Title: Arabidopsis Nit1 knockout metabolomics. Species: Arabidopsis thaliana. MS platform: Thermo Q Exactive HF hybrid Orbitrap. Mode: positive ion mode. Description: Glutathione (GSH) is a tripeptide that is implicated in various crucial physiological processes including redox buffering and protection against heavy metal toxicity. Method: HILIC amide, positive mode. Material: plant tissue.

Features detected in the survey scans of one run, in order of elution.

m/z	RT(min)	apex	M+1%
98.0602	7.52	3.9e6	13
410.0709	7.52	3.1e6	14
497.1298	7.52	3.1e6	20
474.0539	7.52	2.7e6	12
394.0969	7.52	2.2e6	13
315.1342	7.52	2.1e6	-
158.0813	7.52	2.0e6	-
192.0513	7.52	1.7e6	-
339.0935	7.52	1.6e6	10
72.0809	7.52	1.2e6	-
143.0765	7.52	1.0e6	-
560.2820	7.52	1.0e6	-
239.0951	7.52	9.2e5	-
120.0656	7.53	1.2e6	-
299.0556	7.54	4.1e6	8
399.0691	7.54	2.3e6	-
89.1074	7.54	1.3e6	-
133.1104	7.54	1.2e6	-
160.0792	7.54	7.1e6	7
146.1653	7.54	3.1e6	-
182.0815	7.54	2.6e6	10
307.0792	7.54	2.5e6	-
383.0952	7.54	2.0e6	-
203.2233	7.54	1.9e6	-
249.0374	7.54	9.6e5	-
236.1317	7.55	3.1e6	10
258.1138	7.55	1.7e6	-
321.0376	7.55	1.5e6	-
154.0952	7.56	6.3e6	-
291.1053	7.56	6.3e6	11
497.9941	7.56	2.8e6	15
70.0653	7.57	5.3e6	-
362.0706	7.58	7.5e6	13
64.0160	7.58	7.3e6	4
550.0077	7.58	6.6e6	20
162.0503	7.58	6.4e6	6
72.0809	7.58	5.8e6	6
158.9642	7.58	4.6e6	-
256.0229	7.58	3.3e6	8
348.0550	7.58	1.8e6	-
